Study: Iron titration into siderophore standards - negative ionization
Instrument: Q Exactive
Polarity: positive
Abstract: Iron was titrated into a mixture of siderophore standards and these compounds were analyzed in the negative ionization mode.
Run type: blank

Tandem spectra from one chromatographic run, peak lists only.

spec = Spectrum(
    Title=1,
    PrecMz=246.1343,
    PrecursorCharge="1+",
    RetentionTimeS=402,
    data={
    137.0085: 60,
    153.0035: 419,
    155.0191: 189,
    171.0141: 999,
    179.0555: 377,
    197.0661: 799,
    205.1075: 276,
    223.1182: 456
}
)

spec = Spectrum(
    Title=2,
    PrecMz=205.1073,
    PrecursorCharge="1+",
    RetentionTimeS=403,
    data={
    87.0446: 171,
    113.9641: 999,
    128.9510: 87,
    131.9745: 210,
    153.0036: 238,
    155.0190: 88,
    163.9407: 102,
    171.0141: 668,
    172.0147: 69,
    197.0661: 218
}
)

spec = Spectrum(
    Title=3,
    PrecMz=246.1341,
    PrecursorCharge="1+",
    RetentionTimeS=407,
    data={
    137.0086: 49,
    153.0035: 370,
    155.0191: 185,
    171.0141: 999,
    179.0556: 376,
    197.0661: 793,
    205.1076: 251,
    223.1181: 450
}
)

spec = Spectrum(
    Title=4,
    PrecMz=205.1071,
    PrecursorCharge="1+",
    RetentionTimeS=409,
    data={
    87.0446: 124,
    113.9640: 999,
    131.9745: 199,
    153.0037: 250,
    155.0192: 114,
    163.9404: 132,
    171.0138: 759,
    172.0148: 56,
    179.0560: 82,
    197.0657: 218
}
)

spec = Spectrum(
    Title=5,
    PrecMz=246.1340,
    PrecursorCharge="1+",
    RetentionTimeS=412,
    data={
    137.0085: 64,
    153.0034: 385,
    155.0191: 195,
    171.0140: 999,
    179.0554: 391,
    197.0661: 789,
    205.1074: 270,
    223.1180: 430
}
)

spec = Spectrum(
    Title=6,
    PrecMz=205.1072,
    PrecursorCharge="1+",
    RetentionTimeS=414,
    data={
    87.0448: 119,
    113.9641: 999,
    131.9743: 198,
    153.0034: 278,
    154.9901: 104,
    155.0194: 116,
    163.9407: 90,
    171.0141: 730,
    172.0142: 106,
    197.0662: 178
}
)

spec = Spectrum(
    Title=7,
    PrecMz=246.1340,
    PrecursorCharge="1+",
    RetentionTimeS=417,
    data={
    137.0085: 56,
    153.0035: 390,
    155.0191: 185,
    171.0140: 999,
    179.0555: 377,
    197.0661: 818,
    205.1076: 256,
    223.1181: 463
}
)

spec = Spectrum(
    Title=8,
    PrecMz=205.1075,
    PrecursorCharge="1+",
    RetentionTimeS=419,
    data={
    87.0447: 361,
    113.9641: 999,
    131.9743: 217,
    153.0034: 218,
    154.9906: 84,
    155.0188: 176,
    163.9403: 104,
    171.0140: 857,
    179.0559: 76,
    197.0665: 196
}
)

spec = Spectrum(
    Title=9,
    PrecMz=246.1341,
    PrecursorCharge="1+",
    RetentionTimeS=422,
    data={
    137.0085: 53,
    153.0035: 403,
    155.0191: 179,
    171.0140: 999,
    179.0555: 418,
    197.0661: 831,
    205.1075: 272,
    223.1181: 456
}
)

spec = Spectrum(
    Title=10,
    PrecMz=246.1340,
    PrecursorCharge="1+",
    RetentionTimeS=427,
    data={
    137.0085: 66,
    153.0035: 397,
    155.0191: 175,
    171.0140: 999,
    179.0555: 396,
    197.0661: 832,
    205.1075: 273,
    223.1181: 465
}
)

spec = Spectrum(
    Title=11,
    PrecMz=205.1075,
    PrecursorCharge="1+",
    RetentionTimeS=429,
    data={
    113.9640: 999,
    131.9745: 216,
    153.0035: 292,
    154.9908: 101,
    155.0193: 153,
    163.9406: 43,
    171.0140: 763,
    172.0125: 99,
    179.0547: 97,
    197.0665: 207
}
)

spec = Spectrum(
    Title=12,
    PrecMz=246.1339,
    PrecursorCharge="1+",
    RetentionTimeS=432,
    data={
    137.0085: 56,
    153.0034: 417,
    155.0191: 180,
    171.0140: 999,
    179.0555: 418,
    197.0661: 840,
    205.1075: 284,
    223.1180: 465
}
)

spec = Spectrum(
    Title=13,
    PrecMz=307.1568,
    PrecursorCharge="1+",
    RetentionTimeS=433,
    data={
    203.0275: 252,
    213.0067: 235,
    214.9860: 457,
    219.9886: 628,
    229.0016: 999,
    230.9807: 156,
    255.0536: 202,
    257.0327: 320,
    261.0150: 360,
    307.1564: 476
}
)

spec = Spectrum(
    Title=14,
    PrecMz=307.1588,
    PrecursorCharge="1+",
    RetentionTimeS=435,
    data={
    203.0276: 209,
    213.0065: 190,
    214.9860: 453,
    219.9887: 477,
    229.0016: 999,
    247.0121: 166,
    255.0535: 191,
    257.0328: 298,
    261.0151: 308,
    307.1567: 492
}
)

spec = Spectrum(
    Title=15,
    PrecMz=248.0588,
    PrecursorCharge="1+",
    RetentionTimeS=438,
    data={
    155.0003: 113,
    157.0157: 59,
    172.0136: 44,
    173.0107: 312,
    181.0517: 116,
    199.0627: 256,
    207.1039: 91,
    225.0431: 999,
    225.1151: 149,
    227.0224: 220
}
)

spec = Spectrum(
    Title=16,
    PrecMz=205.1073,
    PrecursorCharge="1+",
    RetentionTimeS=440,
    data={
    113.9640: 999,
    121.1013: 64,
    131.9743: 193,
    153.0035: 235,
    154.9908: 102,
    155.0192: 157,
    171.0141: 787,
    172.0138: 180,
    179.0547: 76,
    197.0663: 174
}
)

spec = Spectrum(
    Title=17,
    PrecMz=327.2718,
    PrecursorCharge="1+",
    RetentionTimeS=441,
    data={
    77.0060: 315,
    81.0706: 49,
    83.0862: 34,
    95.0165: 999,
    95.0860: 45,
    97.1017: 39,
    118.0322: 54,
    309.2610: 33,
    327.2717: 421
}
)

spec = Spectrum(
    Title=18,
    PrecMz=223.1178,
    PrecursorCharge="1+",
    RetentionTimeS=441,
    data={
    112.9670: 53,
    140.9617: 80,
    153.0034: 373,
    155.0192: 183,
    171.0141: 999,
    179.0555: 427,
    197.0661: 891,
    205.1075: 241,
    209.0119: 82,
    223.1175: 404
}
)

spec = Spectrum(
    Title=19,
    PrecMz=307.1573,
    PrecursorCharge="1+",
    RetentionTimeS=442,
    data={
    213.0068: 200,
    214.9859: 411,
    229.0016: 999,
    230.9814: 122,
    239.0585: 139,
    241.0379: 128,
    247.0124: 169,
    255.0536: 220,
    257.0330: 296,
    307.1571: 437
}
)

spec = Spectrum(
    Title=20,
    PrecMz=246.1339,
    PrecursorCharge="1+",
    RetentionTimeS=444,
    data={
    137.0084: 62,
    153.0034: 420,
    155.0190: 187,
    171.0139: 999,
    179.0554: 408,
    197.0660: 798,
    205.1074: 276,
    223.1180: 429
}
)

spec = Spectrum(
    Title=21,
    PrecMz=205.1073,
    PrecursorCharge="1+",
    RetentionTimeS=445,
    data={
    113.9641: 999,
    131.9745: 202,
    153.0035: 231,
    154.0032: 54,
    154.9906: 115,
    155.0190: 161,
    171.0140: 750,
    172.0139: 161,
    179.0557: 79,
    197.0662: 181
}
)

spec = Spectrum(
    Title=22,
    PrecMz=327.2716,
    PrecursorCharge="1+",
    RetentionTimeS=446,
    data={
    77.0060: 354,
    81.0706: 33,
    95.0164: 999,
    95.0862: 35,
    97.1017: 42,
    118.0322: 75,
    309.2614: 32,
    327.2716: 420
}
)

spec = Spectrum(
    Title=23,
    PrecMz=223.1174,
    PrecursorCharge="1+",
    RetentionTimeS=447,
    data={
    140.9617: 69,
    149.0234: 999,
    153.0034: 183,
    155.0190: 100,
    171.0140: 465,
    177.0547: 236,
    179.0555: 193,
    197.0661: 419,
    205.1074: 99,
    223.1173: 189
}
)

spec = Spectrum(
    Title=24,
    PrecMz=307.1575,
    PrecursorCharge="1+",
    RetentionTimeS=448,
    data={
    213.0067: 206,
    214.9859: 444,
    229.0016: 999,
    230.9810: 135,
    239.0586: 152,
    241.0381: 114,
    247.0121: 169,
    255.0535: 205,
    257.0328: 329,
    307.1568: 418
}
)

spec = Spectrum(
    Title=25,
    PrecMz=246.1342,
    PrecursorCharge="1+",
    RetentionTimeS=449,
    data={
    137.0085: 60,
    153.0034: 377,
    155.0191: 199,
    171.0140: 999,
    179.0555: 398,
    197.0661: 814,
    205.1075: 294,
    223.1181: 489
}
)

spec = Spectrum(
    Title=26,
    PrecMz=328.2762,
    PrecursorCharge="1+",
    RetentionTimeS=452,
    data={
    77.0060: 363,
    78.0056: 62,
    95.0165: 999,
    96.0155: 253,
    97.1017: 52,
    98.9847: 256,
    118.0319: 59,
    203.0442: 66,
    287.1394: 75,
    328.2747: 504
}
)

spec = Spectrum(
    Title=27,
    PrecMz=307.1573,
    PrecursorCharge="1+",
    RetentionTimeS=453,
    data={
    213.0067: 215,
    214.9859: 410,
    229.0016: 999,
    230.9810: 126,
    239.0585: 140,
    241.0378: 131,
    247.0121: 152,
    255.0535: 201,
    257.0328: 283,
    307.1568: 395
}
)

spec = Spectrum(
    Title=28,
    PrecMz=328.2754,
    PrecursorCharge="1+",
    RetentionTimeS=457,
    data={
    77.0060: 340,
    78.0055: 77,
    95.0164: 999,
    95.0861: 45,
    96.0155: 247,
    97.1015: 51,
    118.0323: 63,
    293.2108: 38,
    310.2638: 55,
    328.2743: 614
}
)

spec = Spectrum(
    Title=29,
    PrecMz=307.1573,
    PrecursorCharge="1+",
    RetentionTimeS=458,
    data={
    213.0067: 216,
    214.9859: 409,
    229.0016: 999,
    230.9809: 123,
    239.0586: 139,
    247.0121: 167,
    249.1826: 170,
    255.0535: 209,
    257.0328: 312,
    307.1571: 388
}
)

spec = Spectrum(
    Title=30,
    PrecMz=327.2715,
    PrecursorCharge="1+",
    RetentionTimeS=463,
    data={
    77.0060: 339,
    81.0705: 37,
    83.0862: 31,
    95.0164: 999,
    95.0861: 34,
    97.1017: 39,
    118.0322: 79,
    309.2612: 49,
    327.2716: 447
}
)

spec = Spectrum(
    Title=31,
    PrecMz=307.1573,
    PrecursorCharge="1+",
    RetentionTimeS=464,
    data={
    213.0067: 208,
    214.9859: 417,
    229.0016: 999,
    230.9810: 129,
    239.0585: 149,
    241.0378: 119,
    247.0121: 156,
    255.0535: 194,
    257.0328: 300,
    307.1572: 395
}
)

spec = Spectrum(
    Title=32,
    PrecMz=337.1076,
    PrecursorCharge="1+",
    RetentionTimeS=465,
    data={
    95.0165: 8,
    95.0863: 8,
    109.1016: 16,
    121.1014: 10,
    123.0807: 16,
    123.1174: 10,
    127.1120: 9,
    319.2256: 15,
    319.2629: 8,
    337.1056: 999
}
)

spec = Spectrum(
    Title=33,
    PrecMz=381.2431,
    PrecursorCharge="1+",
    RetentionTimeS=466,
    data={
    95.0165: 7,
    129.0480: 84,
    131.0275: 14,
    145.0429: 122,
    147.0224: 8,
    347.2882: 18,
    363.2329: 39,
    363.3197: 42,
    365.2986: 28,
    381.2441: 999
}
)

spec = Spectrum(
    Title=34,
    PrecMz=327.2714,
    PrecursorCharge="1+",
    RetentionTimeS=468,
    data={
    77.0060: 349,
    81.0705: 34,
    95.0164: 999,
    95.0860: 33,
    97.1016: 41,
    118.0321: 72,
    309.2610: 37,
    327.2715: 421
}
)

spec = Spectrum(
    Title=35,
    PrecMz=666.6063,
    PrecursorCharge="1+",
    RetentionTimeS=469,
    data={
    137.0085: 48,
    153.0035: 299,
    155.0191: 198,
    171.0140: 999,
    194.0298: 33,
    391.3059: 179,
    407.3012: 69,
    643.5880: 202
}
)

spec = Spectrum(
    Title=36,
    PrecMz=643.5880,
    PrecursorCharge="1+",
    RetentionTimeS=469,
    data={
    137.0090: 53,
    153.0035: 394,
    155.0192: 197,
    171.0140: 999,
    281.1005: 32,
    391.3058: 185,
    407.3032: 77,
    643.5886: 294
}
)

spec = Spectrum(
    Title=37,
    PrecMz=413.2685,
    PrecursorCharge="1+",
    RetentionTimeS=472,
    data={
    115.0757: 916,
    171.0050: 47,
    287.0914: 42,
    301.1417: 182,
    310.9896: 52,
    311.0186: 56,
    313.1430: 41,
    372.2835: 42,
    395.3075: 57,
    413.2674: 999
}
)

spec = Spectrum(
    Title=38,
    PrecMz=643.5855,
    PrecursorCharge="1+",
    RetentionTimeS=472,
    data={
    89.0602: 39,
    137.0083: 47,
    153.0034: 350,
    155.0192: 222,
    171.0140: 999,
    194.0306: 34,
    391.3066: 165,
    407.3004: 68,
    643.5891: 288
}
)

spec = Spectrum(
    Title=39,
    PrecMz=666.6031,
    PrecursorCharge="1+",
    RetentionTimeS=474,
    data={
    137.0085: 57,
    153.0034: 305,
    155.0190: 238,
    171.0140: 999,
    194.0301: 42,
    391.3059: 196,
    407.3014: 88,
    643.5878: 220
}
)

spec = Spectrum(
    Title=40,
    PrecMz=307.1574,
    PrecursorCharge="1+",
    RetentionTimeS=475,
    data={
    213.0066: 211,
    214.9858: 450,
    229.0015: 999,
    230.9809: 139,
    239.0585: 153,
    241.0379: 120,
    247.0120: 161,
    255.0535: 211,
    257.0327: 287,
    307.1575: 422
}
)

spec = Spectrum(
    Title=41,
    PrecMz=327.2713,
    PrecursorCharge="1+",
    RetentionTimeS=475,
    data={
    77.0060: 357,
    81.0706: 35,
    95.0164: 999,
    95.0861: 33,
    97.1017: 40,
    118.0322: 81,
    309.2614: 37,
    327.2716: 446
}
)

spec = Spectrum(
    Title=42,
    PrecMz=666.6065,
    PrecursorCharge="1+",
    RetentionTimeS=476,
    data={
    137.0085: 49,
    153.0034: 311,
    155.0191: 201,
    171.0140: 999,
    194.0301: 36,
    391.3059: 192,
    407.3013: 67,
    643.5880: 206
}
)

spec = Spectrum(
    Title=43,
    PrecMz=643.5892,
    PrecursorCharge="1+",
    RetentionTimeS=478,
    data={
    137.0088: 59,
    153.0035: 322,
    155.0190: 192,
    171.0140: 999,
    367.2640: 46,
    389.2892: 38,
    391.3060: 174,
    407.3004: 77,
    643.5881: 222
}
)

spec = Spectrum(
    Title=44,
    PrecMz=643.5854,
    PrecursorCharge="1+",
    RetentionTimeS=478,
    data={
    137.0092: 56,
    153.0035: 378,
    155.0191: 220,
    171.0140: 999,
    194.0313: 40,
    389.2920: 35,
    391.3064: 197,
    407.2999: 89,
    643.5889: 268
}
)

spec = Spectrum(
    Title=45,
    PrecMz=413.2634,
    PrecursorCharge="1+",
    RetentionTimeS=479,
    data={
    95.0863: 81,
    115.0758: 92,
    156.9893: 56,
    189.0164: 65,
    237.0007: 67,
    301.1414: 165,
    351.2761: 58,
    395.2196: 58,
    395.3098: 110,
    413.2679: 999
}
)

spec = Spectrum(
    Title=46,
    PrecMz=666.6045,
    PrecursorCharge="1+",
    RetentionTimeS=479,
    data={
    137.0085: 49,
    153.0034: 304,
    155.0190: 191,
    171.0139: 999,
    194.0301: 34,
    391.3058: 191,
    407.3017: 76,
    643.5878: 216
}
)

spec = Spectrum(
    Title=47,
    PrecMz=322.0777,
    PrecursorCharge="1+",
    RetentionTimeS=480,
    data={
    266.9990: 33,
    281.0512: 156,
    281.1726: 38,
    283.0305: 143,
    299.0617: 999
}
)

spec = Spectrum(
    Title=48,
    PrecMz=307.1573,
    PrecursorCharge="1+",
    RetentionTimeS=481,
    data={
    213.0066: 216,
    214.9858: 418,
    229.0015: 999,
    230.9809: 134,
    239.0585: 152,
    241.0378: 130,
    247.0121: 162,
    255.0535: 200,
    257.0327: 305,
    307.1575: 460
}
)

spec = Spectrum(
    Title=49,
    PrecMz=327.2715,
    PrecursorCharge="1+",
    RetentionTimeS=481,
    data={
    77.0060: 339,
    81.0705: 34,
    95.0164: 999,
    95.0860: 31,
    97.1017: 37,
    118.0322: 77,
    309.2608: 44,
    327.2726: 421
}
)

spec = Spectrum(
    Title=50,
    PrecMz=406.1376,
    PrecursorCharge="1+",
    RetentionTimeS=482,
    data={
    149.0449: 269,
    167.0555: 329,
    223.0637: 999,
    225.0429: 670,
    227.0222: 145,
    281.0511: 117,
    297.0824: 138,
    299.0617: 590,
    355.0698: 56,
    365.1358: 144
}
)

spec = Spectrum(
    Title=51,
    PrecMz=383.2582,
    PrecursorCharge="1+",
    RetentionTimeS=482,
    data={
    197.0600: 16,
    207.0636: 11,
    213.0554: 16,
    267.1207: 42,
    281.1358: 20,
    327.1414: 72,
    339.0919: 10,
    342.2097: 10,
    365.2483: 189,
    383.2588: 999
}
)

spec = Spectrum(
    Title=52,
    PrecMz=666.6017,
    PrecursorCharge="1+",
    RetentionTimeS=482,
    data={
    137.0087: 42,
    153.0035: 313,
    155.0191: 205,
    171.0140: 999,
    391.3058: 189,
    407.3007: 76,
    643.5881: 200
}
)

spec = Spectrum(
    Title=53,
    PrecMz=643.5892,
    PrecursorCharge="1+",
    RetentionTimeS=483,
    data={
    137.0085: 61,
    153.0034: 373,
    155.0190: 164,
    171.0140: 999,
    194.0302: 39,
    365.1364: 80,
    391.3060: 188,
    407.3007: 90,
    643.5888: 299
}
)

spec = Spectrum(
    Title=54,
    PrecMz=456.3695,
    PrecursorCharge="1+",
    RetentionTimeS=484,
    data={
    137.0085: 58,
    153.0035: 313,
    155.0191: 187,
    171.0140: 999,
    179.0555: 161,
    194.0301: 35,
    197.0661: 423,
    391.3047: 34,
    433.3530: 258
}
)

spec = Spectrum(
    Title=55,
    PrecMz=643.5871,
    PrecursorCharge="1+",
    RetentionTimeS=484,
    data={
    137.0091: 56,
    153.0035: 364,
    155.0191: 215,
    171.0140: 999,
    194.0304: 34,
    365.1368: 88,
    391.3054: 215,
    407.2994: 83,
    643.5879: 295
}
)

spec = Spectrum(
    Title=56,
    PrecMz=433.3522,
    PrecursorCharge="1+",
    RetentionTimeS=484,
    data={
    133.0860: 52,
    153.0034: 270,
    155.0195: 151,
    171.0140: 999,
    179.0557: 179,
    194.0311: 42,
    197.0662: 515,
    311.0211: 75,
    311.0500: 51,
    433.3518: 315
}
)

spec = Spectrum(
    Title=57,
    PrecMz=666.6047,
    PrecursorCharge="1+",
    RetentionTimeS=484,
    data={
    137.0085: 48,
    153.0035: 308,
    155.0191: 211,
    171.0140: 999,
    194.0300: 31,
    391.3060: 180,
    407.3004: 75,
    643.5883: 183
}
)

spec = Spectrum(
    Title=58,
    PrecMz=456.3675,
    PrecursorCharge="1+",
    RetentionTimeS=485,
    data={
    137.0085: 47,
    153.0034: 317,
    155.0191: 193,
    171.0139: 999,
    179.0555: 189,
    194.0299: 32,
    197.0660: 438,
    391.3070: 39,
    415.3424: 34,
    433.3528: 296
}
)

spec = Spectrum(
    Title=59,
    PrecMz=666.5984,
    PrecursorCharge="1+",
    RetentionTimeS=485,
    data={
    137.0085: 48,
    153.0035: 304,
    155.0191: 194,
    171.0140: 999,
    194.0299: 36,
    391.3060: 179,
    407.3010: 73,
    643.5880: 179
}
)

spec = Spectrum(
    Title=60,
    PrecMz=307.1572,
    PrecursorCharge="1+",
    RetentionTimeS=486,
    data={
    213.0065: 216,
    214.9858: 437,
    229.0015: 999,
    230.9809: 127,
    239.0585: 156,
    241.0377: 123,
    247.0120: 145,
    255.0534: 206,
    257.0327: 302,
    307.1574: 408
}
)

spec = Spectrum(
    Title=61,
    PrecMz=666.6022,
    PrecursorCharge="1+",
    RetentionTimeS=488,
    data={
    137.0087: 45,
    153.0034: 295,
    155.0191: 194,
    171.0140: 999,
    194.0300: 36,
    391.3060: 166,
    407.3012: 68,
    643.5881: 180
}
)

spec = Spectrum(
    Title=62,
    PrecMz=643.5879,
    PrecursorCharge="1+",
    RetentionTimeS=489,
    data={
    137.0084: 75,
    153.0035: 396,
    155.0190: 213,
    171.0140: 999,
    194.0299: 34,
    389.2905: 35,
    391.3064: 194,
    407.3003: 100,
    643.5876: 269
}
)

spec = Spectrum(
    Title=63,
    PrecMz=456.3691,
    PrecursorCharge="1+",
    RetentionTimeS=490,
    data={
    137.0085: 50,
    153.0034: 352,
    155.0191: 192,
    171.0140: 999,
    179.0555: 210,
    194.0296: 39,
    197.0661: 461,
    391.3067: 48,
    415.3419: 35,
    433.3530: 300
}
)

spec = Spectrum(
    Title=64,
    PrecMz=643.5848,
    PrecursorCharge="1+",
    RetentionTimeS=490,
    data={
    137.0088: 58,
    153.0035: 397,
    155.0193: 236,
    171.0141: 999,
    172.9940: 31,
    391.3068: 219,
    407.3007: 93,
    643.5884: 326
}
)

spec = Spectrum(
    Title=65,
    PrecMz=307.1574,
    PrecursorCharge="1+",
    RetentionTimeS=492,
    data={
    213.0066: 220,
    214.9858: 429,
    229.0015: 999,
    230.9809: 138,
    239.0585: 154,
    241.0378: 120,
    247.0121: 154,
    255.0535: 209,
    257.0327: 307,
    307.1575: 417
}
)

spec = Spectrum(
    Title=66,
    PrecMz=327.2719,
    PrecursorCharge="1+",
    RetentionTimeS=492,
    data={
    77.0060: 351,
    81.0705: 31,
    83.0861: 32,
    95.0164: 999,
    95.0860: 31,
    97.1016: 36,
    118.0322: 74,
    309.2609: 41,
    327.2725: 442
}
)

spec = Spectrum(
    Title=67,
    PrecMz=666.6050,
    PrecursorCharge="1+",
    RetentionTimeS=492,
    data={
    137.0083: 45,
    153.0034: 308,
    155.0191: 200,
    171.0140: 999,
    194.0301: 35,
    391.3057: 183,
    407.3005: 78,
    643.5878: 202
}
)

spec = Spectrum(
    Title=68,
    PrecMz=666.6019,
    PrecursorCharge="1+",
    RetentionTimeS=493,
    data={
    137.0087: 49,
    153.0035: 305,
    155.0191: 202,
    171.0140: 999,
    194.0298: 36,
    391.3058: 187,
    407.3005: 78,
    643.5877: 196
}
)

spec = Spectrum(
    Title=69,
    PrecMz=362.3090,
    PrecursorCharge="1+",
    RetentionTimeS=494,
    data={
    77.0060: 276,
    95.0164: 685,
    97.1015: 50,
    118.0322: 46,
    129.0184: 83,
    130.0217: 34,
    309.2611: 48,
    321.2401: 356,
    327.2715: 999
}
)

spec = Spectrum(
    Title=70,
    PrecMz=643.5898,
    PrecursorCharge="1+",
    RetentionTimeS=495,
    data={
    137.0088: 44,
    153.0034: 360,
    155.0192: 199,
    171.0140: 999,
    194.0301: 35,
    391.3055: 187,
    407.2979: 75,
    643.5886: 266
}
)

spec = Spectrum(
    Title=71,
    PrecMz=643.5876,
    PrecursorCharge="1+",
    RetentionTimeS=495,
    data={
    137.0086: 61,
    153.0034: 348,
    155.0190: 188,
    171.0140: 999,
    194.0308: 39,
    391.3062: 178,
    407.3022: 79,
    643.5871: 267
}
)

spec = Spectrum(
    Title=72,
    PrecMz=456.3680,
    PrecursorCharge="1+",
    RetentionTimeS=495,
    data={
    137.0085: 52,
    153.0034: 326,
    155.0191: 194,
    171.0140: 999,
    179.0556: 184,
    194.0299: 39,
    197.0661: 483,
    391.3059: 41,
    415.3398: 31,
    433.3526: 293
}
)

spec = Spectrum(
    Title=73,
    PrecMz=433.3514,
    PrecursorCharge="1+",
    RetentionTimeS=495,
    data={
    89.0603: 202,
    133.0856: 101,
    153.0034: 299,
    155.0192: 137,
    171.0139: 999,
    179.0557: 176,
    197.0665: 420,
    391.3049: 65,
    416.2579: 63,
    433.3530: 341
}
)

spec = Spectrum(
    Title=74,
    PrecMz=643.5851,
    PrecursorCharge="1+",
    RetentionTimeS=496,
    data={
    137.0088: 52,
    153.0033: 346,
    155.0190: 205,
    171.0139: 999,
    391.3066: 178,
    407.2997: 106,
    643.5876: 241
}
)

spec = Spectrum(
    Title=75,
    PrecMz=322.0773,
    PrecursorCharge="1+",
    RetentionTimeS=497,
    data={
    281.0510: 162,
    283.0305: 143,
    299.0617: 999
}
)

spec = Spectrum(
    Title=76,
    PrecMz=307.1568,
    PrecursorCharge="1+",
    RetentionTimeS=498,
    data={
    149.0235: 117,
    213.0066: 195,
    214.9857: 392,
    229.0014: 999,
    230.9811: 135,
    239.0585: 157,
    247.0123: 165,
    255.0532: 215,
    257.0327: 288,
    307.1576: 415
}
)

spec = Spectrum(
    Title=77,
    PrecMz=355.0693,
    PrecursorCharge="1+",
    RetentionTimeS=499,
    data={
    75.0266: 101,
    77.0059: 118,
    91.0579: 868,
    95.0164: 397,
    268.9786: 280,
    285.0096: 999,
    303.0201: 129,
    308.8992: 195,
    332.3065: 123,
    355.0697: 841
}
)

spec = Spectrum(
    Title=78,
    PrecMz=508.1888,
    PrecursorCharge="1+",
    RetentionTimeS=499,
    data={
    91.0580: 135,
    149.0448: 260,
    167.0562: 263,
    223.0637: 801,
    225.0429: 262,
    281.0515: 210,
    285.0102: 167,
    297.0818: 314,
    299.0617: 999,
    355.0687: 401
}
)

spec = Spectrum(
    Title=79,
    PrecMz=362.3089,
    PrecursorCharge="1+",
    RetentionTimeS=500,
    data={
    77.0060: 362,
    81.0705: 42,
    95.0164: 944,
    95.0860: 35,
    97.1015: 47,
    118.0322: 62,
    249.2577: 59,
    309.2600: 77,
    321.2402: 216,
    327.2715: 999
}
)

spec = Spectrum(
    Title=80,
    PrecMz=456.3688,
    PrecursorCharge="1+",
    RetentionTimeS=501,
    data={
    137.0081: 53,
    153.0035: 328,
    155.0191: 158,
    171.0140: 999,
    179.0555: 175,
    194.0308: 40,
    197.0661: 456,
    391.3073: 37,
    433.3527: 300
}
)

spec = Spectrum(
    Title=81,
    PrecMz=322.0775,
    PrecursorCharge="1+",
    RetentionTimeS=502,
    data={
    281.0514: 135,
    283.0305: 128,
    299.0617: 999
}
)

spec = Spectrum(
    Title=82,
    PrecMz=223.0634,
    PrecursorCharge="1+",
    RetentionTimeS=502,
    data={
    96.9725: 205,
    99.9357: 53,
    112.9672: 648,
    117.9463: 92,
    130.9776: 111,
    140.9617: 999,
    149.0231: 83,
    158.9722: 555,
    181.9888: 130,
    223.0633: 255
}
)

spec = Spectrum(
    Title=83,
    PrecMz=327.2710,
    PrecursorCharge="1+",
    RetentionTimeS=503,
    data={
    77.0060: 349,
    81.0705: 46,
    95.0165: 999,
    95.0862: 37,
    97.1018: 33,
    118.0323: 73,
    145.0682: 35,
    309.2610: 38,
    327.2715: 412
}
)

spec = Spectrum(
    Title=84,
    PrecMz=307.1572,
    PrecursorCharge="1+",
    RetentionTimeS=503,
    data={
    197.0118: 116,
    213.0064: 232,
    214.9858: 415,
    225.0430: 113,
    229.0015: 999,
    239.0582: 168,
    247.0121: 157,
    255.0534: 223,
    257.0326: 283,
    307.1573: 443
}
)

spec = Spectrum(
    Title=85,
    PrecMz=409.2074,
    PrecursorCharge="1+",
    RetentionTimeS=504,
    data={
    240.9832: 639,
    254.9630: 934,
    254.9991: 525,
    256.9794: 411,
    268.9792: 399,
    283.0305: 942,
    297.0468: 375,
    325.0775: 999,
    367.1239: 624,
    368.2666: 664
}
)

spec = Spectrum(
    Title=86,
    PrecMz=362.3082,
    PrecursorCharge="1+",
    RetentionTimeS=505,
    data={
    77.0061: 313,
    81.0709: 40,
    83.0864: 30,
    95.0165: 816,
    95.0864: 33,
    97.1020: 39,
    118.0323: 62,
    309.2605: 55,
    321.2406: 385,
    327.2718: 999
}
)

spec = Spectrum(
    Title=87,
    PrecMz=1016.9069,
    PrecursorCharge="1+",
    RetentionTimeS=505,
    data={
    213.0071: 221,
    214.9859: 999,
    223.0081: 679,
    229.0017: 985,
    230.9814: 334,
    232.9967: 281,
    239.0030: 394,
    475.2909: 295,
    668.5984: 197,
    981.8686: 647
}
)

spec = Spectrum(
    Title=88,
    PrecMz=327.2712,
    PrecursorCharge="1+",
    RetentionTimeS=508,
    data={
    77.0061: 344,
    81.0705: 51,
    95.0165: 999,
    95.0860: 31,
    97.1018: 42,
    117.0370: 41,
    118.0322: 71,
    131.0524: 39,
    145.0681: 75,
    327.2715: 686
}
)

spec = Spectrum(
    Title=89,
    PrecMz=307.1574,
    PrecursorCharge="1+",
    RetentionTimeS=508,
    data={
    213.0068: 168,
    214.9860: 401,
    225.0433: 111,
    229.0017: 999,
    230.9811: 114,
    232.9968: 106,
    247.0120: 159,
    255.0537: 230,
    257.0330: 303,
    307.1576: 446
}
)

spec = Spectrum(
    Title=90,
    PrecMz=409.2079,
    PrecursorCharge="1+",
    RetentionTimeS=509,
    data={
    240.9835: 519,
    254.9628: 999,
    254.9991: 428,
    268.9781: 360,
    283.0303: 801,
    297.0101: 368,
    297.0462: 408,
    325.0769: 841,
    367.1246: 562,
    368.2669: 566
}
)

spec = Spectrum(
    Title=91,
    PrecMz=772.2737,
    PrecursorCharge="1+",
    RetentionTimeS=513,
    data={
    91.0581: 156,
    149.0451: 307,
    167.0558: 396,
    221.0846: 560,
    225.0431: 739,
    227.0218: 151,
    239.0951: 999,
    295.1036: 345,
    299.0621: 529,
    369.1214: 185
}
)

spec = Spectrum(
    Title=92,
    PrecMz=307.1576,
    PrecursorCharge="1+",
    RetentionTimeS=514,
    data={
    213.0068: 218,
    214.9860: 411,
    229.0017: 999,
    230.9812: 142,
    232.9967: 140,
    239.0589: 141,
    247.0121: 200,
    255.0537: 242,
    257.0332: 311,
    307.1578: 437
}
)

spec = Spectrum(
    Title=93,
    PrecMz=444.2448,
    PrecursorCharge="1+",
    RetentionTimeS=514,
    data={
    213.0069: 71,
    214.9859: 99,
    229.0015: 307,
    239.0587: 101,
    241.0373: 64,
    255.0536: 134,
    257.0328: 179,
    267.0894: 61,
    283.0842: 65,
    307.1577: 999
}
)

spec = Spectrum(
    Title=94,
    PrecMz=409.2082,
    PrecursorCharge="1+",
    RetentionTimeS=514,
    data={
    240.9834: 418,
    254.9628: 999,
    254.9988: 374,
    268.9789: 363,
    283.0303: 837,
    297.0471: 290,
    325.0775: 845,
    339.0933: 272,
    367.1248: 572,
    368.2668: 326
}
)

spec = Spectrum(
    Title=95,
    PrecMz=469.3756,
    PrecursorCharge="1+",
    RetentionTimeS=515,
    data={
    82.9210: 58,
    156.1055: 65,
    196.1545: 81,
    287.1746: 203,
    311.0869: 141,
    311.1160: 153,
    311.1448: 103,
    469.3790: 999
}
)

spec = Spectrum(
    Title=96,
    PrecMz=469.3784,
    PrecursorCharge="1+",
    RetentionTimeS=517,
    data={
    114.9637: 60,
    217.1617: 54,
    287.1752: 200,
    342.1867: 77,
    455.8693: 63,
    469.3781: 999
}
)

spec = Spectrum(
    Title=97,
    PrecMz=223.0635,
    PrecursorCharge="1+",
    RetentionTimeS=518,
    data={
    112.9673: 600,
    140.9619: 932,
    149.0232: 200,
    158.9730: 537,
    207.0306: 206,
    223.0629: 999
}
)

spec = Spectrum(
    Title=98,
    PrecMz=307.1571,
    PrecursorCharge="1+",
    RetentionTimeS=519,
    data={
    213.0068: 229,
    214.9860: 483,
    225.0433: 123,
    229.0017: 999,
    230.9813: 119,
    239.0587: 140,
    247.0124: 184,
    255.0536: 195,
    257.0326: 290,
    307.1578: 420
}
)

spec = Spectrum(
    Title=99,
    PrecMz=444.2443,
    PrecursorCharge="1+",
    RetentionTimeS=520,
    data={
    213.0069: 63,
    214.9861: 88,
    229.0017: 308,
    239.0591: 82,
    241.0383: 61,
    255.0533: 117,
    257.0330: 160,
    267.0908: 49,
    283.0836: 56,
    307.1577: 999
}
)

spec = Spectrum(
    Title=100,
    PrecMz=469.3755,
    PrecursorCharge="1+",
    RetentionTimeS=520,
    data={
    103.9933: 68,
    109.1016: 75,
    241.1502: 80,
    272.3011: 88,
    287.1742: 197,
    311.0973: 136,
    311.1265: 123,
    311.1552: 115,
    396.8554: 75,
    469.3784: 999
}
)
